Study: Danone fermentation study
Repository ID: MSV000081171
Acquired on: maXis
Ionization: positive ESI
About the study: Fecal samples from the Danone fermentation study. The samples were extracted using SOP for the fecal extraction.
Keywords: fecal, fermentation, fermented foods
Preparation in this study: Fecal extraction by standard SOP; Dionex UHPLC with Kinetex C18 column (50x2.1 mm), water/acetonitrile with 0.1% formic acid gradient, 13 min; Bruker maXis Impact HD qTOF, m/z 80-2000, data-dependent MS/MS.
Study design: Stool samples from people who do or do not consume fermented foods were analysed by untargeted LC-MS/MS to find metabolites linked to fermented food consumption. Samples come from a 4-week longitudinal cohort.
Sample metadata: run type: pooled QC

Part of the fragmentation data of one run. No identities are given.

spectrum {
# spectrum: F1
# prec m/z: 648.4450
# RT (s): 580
               m/z relative abundance
=====================================
          117.0911                 54
          215.1418                 60
          244.1678                 42
          337.1043                999
          338.1067                160
          648.4399                449
}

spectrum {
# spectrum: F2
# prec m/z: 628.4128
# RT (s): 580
               m/z relative abundance
=====================================
           87.0440                134
           88.0482                152
          175.1335                247
          200.1199                149
          233.1753                128
          257.1641                140
          467.8184                166
          625.4152                160
          626.4255                259
          628.4151                999
}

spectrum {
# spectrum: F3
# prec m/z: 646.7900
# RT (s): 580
               m/z relative abundance
=====================================
           81.0312                 97
           87.0460                 69
          101.0943                 74
          175.1353                 61
          186.1283                 61
          215.1436                152
          244.1686                 65
          337.1044                999
          644.5197                 78
          646.7944                 95
}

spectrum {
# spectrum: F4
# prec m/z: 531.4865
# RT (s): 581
               m/z relative abundance
=====================================
          130.0612                 26
          337.0941                 21
          355.2907                 21
          360.9677                 22
          365.1949                 23
          377.0281                 25
          387.4401                 33
          511.4815                 25
          528.4451                 24
          531.4893                999
}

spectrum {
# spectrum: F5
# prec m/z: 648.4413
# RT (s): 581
               m/z relative abundance
=====================================
          117.0903                 79
          337.1046                999
          338.1074                182
          646.4310                 95
          646.9238                 45
          648.4427                605
}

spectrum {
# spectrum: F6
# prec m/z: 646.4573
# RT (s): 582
               m/z relative abundance
=====================================
           81.0310                292
          117.0910                130
          186.1292                107
          215.1460                301
          244.1676                 95
          247.8297                136
          337.1039                999
          563.3846                 88
          642.9442                 93
          643.2463                 78
}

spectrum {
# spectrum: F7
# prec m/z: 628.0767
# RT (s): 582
               m/z relative abundance
=====================================
           87.0439                 74
          175.1311                 84
          190.9013                103
          201.1201                 78
          266.8202                 70
          337.0998                 82
          568.3606                 74
          626.4324                 73
          626.4468                 95
          628.0766                999
}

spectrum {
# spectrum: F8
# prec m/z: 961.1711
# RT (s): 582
               m/z relative abundance
=====================================
          117.0921                 77
          957.1830                 62
          957.6559                 75
          958.0277                 36
          958.1859                110
          958.3335                 46
          958.6907                210
          959.1877                125
          959.6654                152
          961.1714                999
}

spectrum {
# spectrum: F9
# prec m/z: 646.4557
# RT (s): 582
               m/z relative abundance
=====================================
          101.0973                 93
          186.1221                 93
          214.1418                100
          215.1379                119
          233.1920                124
          244.1675                152
          255.1826                 90
          337.1063                999
          487.3289                100
          641.4631                107
}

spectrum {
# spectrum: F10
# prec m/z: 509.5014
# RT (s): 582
               m/z relative abundance
=====================================
          254.2487                794
          255.2475                115
          271.2751                417
          281.3022                184
          282.2836                969
          283.2823                160
          299.2802                133
          299.3133                260
          310.3090                199
          509.5084                999
}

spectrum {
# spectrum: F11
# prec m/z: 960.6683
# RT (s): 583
               m/z relative abundance
=====================================
           87.0432                 41
          117.0969                 27
          175.1315                 32
          337.0946                 31
          957.1707                 78
          957.6613                 52
          958.0038                 35
          958.1910                200
          958.6926                221
          960.6661                999
}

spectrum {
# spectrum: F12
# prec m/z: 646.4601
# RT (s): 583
               m/z relative abundance
=====================================
           81.0321                165
          117.0911                185
          175.1342                204
          186.1255                128
          244.1680                 83
          267.1739                 88
          273.1791                102
          302.2029                 85
          305.8716                139
          337.1048                999
}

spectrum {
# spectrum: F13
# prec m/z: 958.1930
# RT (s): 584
               m/z relative abundance
=====================================
           87.0454                150
          117.0943                216
          175.1334                363
          273.6986                137
          793.4895                162
          872.5806                146
          873.0826                172
          874.0930                137
          899.9619                137
          958.1934                999
}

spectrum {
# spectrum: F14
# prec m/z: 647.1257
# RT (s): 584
               m/z relative abundance
=====================================
           81.0312                 58
          117.0897                221
          175.1350                 70
          186.1257                 86
          215.1443                 95
          306.2054                 82
          331.2281                 55
          337.1048                999
          338.1101                 72
          647.1218                130
}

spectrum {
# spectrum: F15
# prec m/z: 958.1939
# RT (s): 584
               m/z relative abundance
=====================================
           81.0290                140
          157.1020                182
          175.1299                127
          233.1695                121
          540.1218                140
          853.5879                135
          872.5690                127
          873.0841                138
          955.1928                223
          958.1947                999
}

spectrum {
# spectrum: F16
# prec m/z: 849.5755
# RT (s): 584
               m/z relative abundance
=====================================
          117.0901                136
          157.1218                178
          808.0061                320
          827.0834                157
          827.5715                139
          845.5898                218
          847.0887                336
          847.5901                551
          848.0091                133
          849.5687                999
}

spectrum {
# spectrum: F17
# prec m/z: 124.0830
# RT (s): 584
               m/z relative abundance
=====================================
           82.0651                 16
           83.0625                 14
           84.0459                 14
          116.9731                 11
          124.0870                999
}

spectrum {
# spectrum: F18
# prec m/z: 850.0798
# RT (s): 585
               m/z relative abundance
=====================================
           87.0418                129
          324.8506                 88
          808.0054                134
          826.5850                125
          846.5829                214
          847.1034                382
          847.2307                129
          847.5965                280
          848.0875                210
          850.0774                999
}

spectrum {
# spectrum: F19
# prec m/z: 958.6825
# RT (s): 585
               m/z relative abundance
=====================================
           87.0430                233
          157.1012                490
          157.1219                257
          190.9046                296
          337.1058                500
          936.6528                417
          955.6902                359
          956.2124                228
          956.7174                262
          958.6887                999
}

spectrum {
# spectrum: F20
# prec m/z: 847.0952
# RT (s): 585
               m/z relative abundance
=====================================
          826.5961                207
          827.0741                185
          827.5788                159
          842.9188                369
          843.2662                303
          843.5676                999
          844.0558                769
          844.5854                579
          845.0777                566
          847.0939                448
}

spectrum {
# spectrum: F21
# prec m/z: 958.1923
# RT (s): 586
               m/z relative abundance
=====================================
           81.0309                325
           87.0438                388
          117.0909                350
          175.1331                392
          233.1767                236
          621.4326                223
          661.4564                240
          873.0599                223
          956.2376                244
          958.1862                999
}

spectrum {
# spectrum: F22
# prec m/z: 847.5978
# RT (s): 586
               m/z relative abundance
=====================================
           87.0454                286
          233.1747                303
          826.5683                286
          827.0829                491
          843.5594                891
          844.0563                996
          844.5804                999
          845.0920                774
          845.5829                424
          847.5976                797
}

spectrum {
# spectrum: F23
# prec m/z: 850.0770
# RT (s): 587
               m/z relative abundance
=====================================
          101.0905                 64
          337.1064                 69
          808.0140                 60
          827.0658                 67
          846.5615                 55
          846.5907                 54
          847.0934                355
          847.6005                337
          848.1013                299
          850.0809                999
}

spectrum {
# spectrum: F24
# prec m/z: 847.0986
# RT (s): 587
               m/z relative abundance
=====================================
           99.0825                384
          826.5722                322
          842.9133                455
          843.5599                862
          843.9790                182
          844.0597                732
          844.5872                999
          845.0765                407
          845.5799                470
          847.0976                535
}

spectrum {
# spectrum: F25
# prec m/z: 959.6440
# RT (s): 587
               m/z relative abundance
=====================================
           87.0455                128
          117.0927                 71
          175.1340                 79
          337.0997                 74
          563.3819                 68
          936.6417                 80
          937.1257                 64
          957.1656                148
          957.6670                224
          959.6381                999
}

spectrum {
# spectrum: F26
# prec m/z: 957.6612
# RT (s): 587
               m/z relative abundance
=====================================
           81.0326                515
           87.0446                999
          158.9676                618
          233.1742                680
          783.5281                525
          899.2853                525
          899.9573                546
          937.6365                649
          954.1674                597
          955.6910                783
}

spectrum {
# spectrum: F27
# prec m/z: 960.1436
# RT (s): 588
               m/z relative abundance
=====================================
          175.1315                 83
          261.1711                 31
          563.3832                 31
          936.6368                 40
          937.6453                 51
          957.1685                186
          957.6660                243
          957.9923                 42
          958.1769                222
          960.1420                999
}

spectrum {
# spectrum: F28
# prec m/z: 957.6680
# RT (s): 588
               m/z relative abundance
=====================================
           87.0456                385
          117.0889                274
          145.0862                191
          203.1316                211
          887.5933                164
          936.6380                378
          937.1522                551
          937.6182                161
          955.1958                199
          957.6725                999
}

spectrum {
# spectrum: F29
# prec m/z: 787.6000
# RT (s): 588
               m/z relative abundance
=====================================
          187.0375                710
          747.4980                192
          783.5327                568
          783.8696                986
          784.2078                467
          784.5451                420
          785.5159                999
          785.9368                154
          786.0144                427
          787.6028                788
}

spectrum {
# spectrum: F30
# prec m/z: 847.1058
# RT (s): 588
               m/z relative abundance
=====================================
           87.0437                333
          827.0746                299
          842.9149                374
          843.2531                176
          843.5509                999
          844.0657                581
          844.5774                707
          845.0930                555
          845.5648                287
          847.0991                898
}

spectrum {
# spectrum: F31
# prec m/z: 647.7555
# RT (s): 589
               m/z relative abundance
=====================================
          117.0934                 50
          175.1346                 57
          337.0564                 83
          337.1042                999
          338.1068                110
          389.2470                 41
          563.3813                 50
          647.7593                395
}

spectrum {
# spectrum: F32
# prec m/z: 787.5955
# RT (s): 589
               m/z relative abundance
=====================================
          187.0374                431
          783.5344                529
          783.8687                541
          784.2112                375
          784.5383                436
          784.8922                247
          785.5205                486
          785.6563                129
          786.0424                394
          787.5964                999
}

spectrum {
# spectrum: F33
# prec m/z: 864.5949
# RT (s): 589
               m/z relative abundance
=====================================
          841.9075                170
          860.2521                142
          860.5734                276
          860.9172                517
          861.2484                128
          861.5819                157
          862.1256                157
          862.1611                155
          862.6345                134
          864.5977                999
}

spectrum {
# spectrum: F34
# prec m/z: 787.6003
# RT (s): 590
               m/z relative abundance
=====================================
           87.0448                133
          187.0374                668
          783.5364                297
          783.8708                607
          784.2077                504
          784.5894                177
          784.8708                150
          785.5433                586
          786.0228                254
          787.6030                999
}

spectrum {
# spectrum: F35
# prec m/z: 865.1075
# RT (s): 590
               m/z relative abundance
=====================================
          117.0916                 68
          786.5396                 60
          861.2481                111
          861.6105                 61
          862.3687                 60
          862.6003                 98
          862.6406                 87
          863.1165                 83
          863.5777                150
          865.1014                999
}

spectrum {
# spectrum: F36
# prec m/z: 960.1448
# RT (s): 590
               m/z relative abundance
=====================================
           81.0318                 39
           87.0439                 97
          936.6435                 66
          937.1439                 45
          937.6461                 46
          938.1432                 22
          957.1716                226
          957.6644                258
          958.1703                222
          960.1443                999
}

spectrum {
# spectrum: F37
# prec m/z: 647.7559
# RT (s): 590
               m/z relative abundance
=====================================
           81.0309                116
           87.0452                 53
          200.1245                 75
          337.1052                999
          338.1071                149
          389.2452                 48
          647.7600                539
}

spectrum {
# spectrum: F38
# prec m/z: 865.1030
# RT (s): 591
               m/z relative abundance
=====================================
          157.1244                118
          365.1338                136
          860.9077                273
          861.2476                167
          861.5971                185
          862.1221                296
          862.6168                386
          863.1268                258
          863.5778                377
          865.0958                999
}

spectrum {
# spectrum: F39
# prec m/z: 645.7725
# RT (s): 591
               m/z relative abundance
=====================================
           81.0292                235
           87.0455                838
          175.1341                255
          200.1165                245
          258.1679                348
          267.1828                299
          306.2100                294
          337.1076                999
          487.3225                240
          642.4822                382
}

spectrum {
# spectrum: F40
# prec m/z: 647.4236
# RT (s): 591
               m/z relative abundance
=====================================
           87.0436                143
          117.0889                 53
          157.1207                 56
          215.1452                 90
          229.1441                 71
          233.1790                 53
          337.1060                991
          644.4518                 58
          645.7760                117
          647.4246                999
}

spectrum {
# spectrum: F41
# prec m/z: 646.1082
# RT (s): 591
               m/z relative abundance
=====================================
           81.0312                532
           87.0435                783
           99.0820                252
          175.1324                390
          186.1228                302
          215.1457                312
          247.8284                316
          305.8755                202
          337.1052                999
          447.2924                399
}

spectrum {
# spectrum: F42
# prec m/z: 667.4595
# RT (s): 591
               m/z relative abundance
=====================================
          101.0693                710
          117.0885                542
          186.1295                963
          244.1682                999
          311.2935                542
          646.9514                747
          647.6555                590
          664.4758                806
          664.5942                722
          665.3629                879
}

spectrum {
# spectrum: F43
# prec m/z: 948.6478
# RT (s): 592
               m/z relative abundance
=====================================
           87.0439                999
          175.1322                182
          200.1273                179
          203.1307                461
          229.1432                302
          233.1736                268
          258.1671                356
          864.6035                174
          865.0930                154
          945.6424                154
}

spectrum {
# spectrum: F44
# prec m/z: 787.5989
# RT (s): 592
               m/z relative abundance
=====================================
          187.0367                492
          188.0386                 62
          783.5355                295
          783.8707                374
          784.2047                251
          784.5352                134
          785.1782                 64
          785.5128                381
          786.0185                355
          787.5995                999
}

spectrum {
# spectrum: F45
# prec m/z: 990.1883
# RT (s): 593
               m/z relative abundance
=====================================
          337.0930                 71
          563.3774                 81
          960.1448                109
          961.1616                113
          986.6909                120
          987.2277                 92
          987.7058                231
          988.2333                143
          988.6868                500
          990.1874                999
}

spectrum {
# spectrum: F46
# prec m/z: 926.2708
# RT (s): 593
               m/z relative abundance
=====================================
          225.0450                281
          285.0113                230
          299.0609                626
          355.0688                531
          359.0279                266
          371.1012                320
          429.0907                349
          677.9692                248
          922.0074                999
          923.0145                375
}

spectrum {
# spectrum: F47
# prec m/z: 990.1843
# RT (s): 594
               m/z relative abundance
=====================================
          117.0898                 85
          255.1615                 74
          337.1021                 62
          902.0967                 65
          960.1081                 64
          987.2097                200
          987.7131                127
          988.2026                193
          988.6760                345
          990.1837                999
}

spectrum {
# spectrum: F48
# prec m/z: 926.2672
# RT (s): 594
               m/z relative abundance
=====================================
          299.0652                181
          355.0708                350
          357.0630                151
          359.0277                179
          371.0979                338
          372.1058                169
          565.9514                181
          789.9813                179
          922.0100                999
          923.0134                570
}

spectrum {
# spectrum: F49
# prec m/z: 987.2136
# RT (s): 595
               m/z relative abundance
=====================================
          175.1345                564
          233.1753                469
          337.0974                320
          342.9219                333
          389.2460                292
          902.0999                360
          902.5999                367
          967.1815                258
          967.7690                285
          987.2128                999
}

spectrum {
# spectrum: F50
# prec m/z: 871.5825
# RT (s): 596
               m/z relative abundance
=====================================
          117.0887                106
          446.2108                100
          461.2332                179
          533.2530                421
          535.2399                110
          592.2620                319
          593.2755                999
          594.2830                303
          869.6754                110
          871.5715                639
}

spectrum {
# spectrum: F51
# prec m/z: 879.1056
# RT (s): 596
               m/z relative abundance
=====================================
           87.0445                127
          337.1011                133
          343.2102                116
          855.5985                157
          856.0997                144
          875.1009                163
          876.1168                198
          876.6157                192
          877.1194                130
          879.0984                999
}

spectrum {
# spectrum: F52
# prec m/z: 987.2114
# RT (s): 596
               m/z relative abundance
=====================================
           87.0442                999
          101.0999                634
          117.0909                877
          186.1215                731
          233.1759                609
          302.9666                573
          853.6185                536
          966.1674                658
          983.6718                512
          987.2051                877
}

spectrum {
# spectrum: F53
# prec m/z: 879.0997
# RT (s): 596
               m/z relative abundance
=====================================
           90.9777                 68
          337.1032                 82
          543.0569                 63
          844.5865                 74
          857.1125                 63
          875.1310                106
          876.1221                322
          876.6309                274
          877.1166                184
          879.0984                999
}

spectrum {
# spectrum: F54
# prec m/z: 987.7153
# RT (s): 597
               m/z relative abundance
=====================================
           81.0329                428
          117.0941                682
          281.1418                270
          365.1350                380
          379.0103                293
          389.2571                357
          530.8548                270
          902.1207                444
          986.1764                333
          987.7021                999
}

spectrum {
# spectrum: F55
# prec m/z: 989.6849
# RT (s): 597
               m/z relative abundance
=====================================
           87.0423                 19
          204.1385                 28
          965.6406                 46
          969.6868                 26
          986.1995                 93
          986.6897                133
          987.2002                208
          987.6541                 52
          987.7164                185
          989.6854                999
}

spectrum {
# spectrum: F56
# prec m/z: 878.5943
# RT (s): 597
               m/z relative abundance
=====================================
          157.1255                 71
          337.1046                 57
          855.5911                195
          856.0933                 77
          874.0798                 67
          874.6014                 95
          875.1126                 91
          876.1181                136
          876.6218                160
          878.5938                999
}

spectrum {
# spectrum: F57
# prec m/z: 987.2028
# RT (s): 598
               m/z relative abundance
=====================================
           87.0449                871
          115.0716                226
          117.0866                261
          175.1317                217
          322.2299                217
          768.8177                276
          902.1096                379
          965.6641                463
          966.1515                467
          987.2032                999
}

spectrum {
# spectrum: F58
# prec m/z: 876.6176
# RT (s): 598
               m/z relative abundance
=====================================
          593.2669                311
          594.2780                447
          855.5756                263
          856.5778                232
          872.5765                559
          873.0762                673
          873.6061                999
          874.0922                398
          874.5871                260
          876.6243                232
}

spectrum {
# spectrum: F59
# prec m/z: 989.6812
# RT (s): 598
               m/z relative abundance
=====================================
           87.0452                 42
          175.1300                 26
          965.6778                 38
          966.1737                 28
          966.6697                 26
          986.1786                197
          986.6855                163
          987.1995                218
          987.7112                193
          989.6807                999
}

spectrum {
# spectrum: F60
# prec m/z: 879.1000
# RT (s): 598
               m/z relative abundance
=====================================
           87.0428                 49
          821.5670                 41
          826.5818                 45
          855.5911                 95
          856.0876                 43
          856.5936                 58
          876.1206                157
          876.6279                243
          877.1247                104
          879.0980                999
}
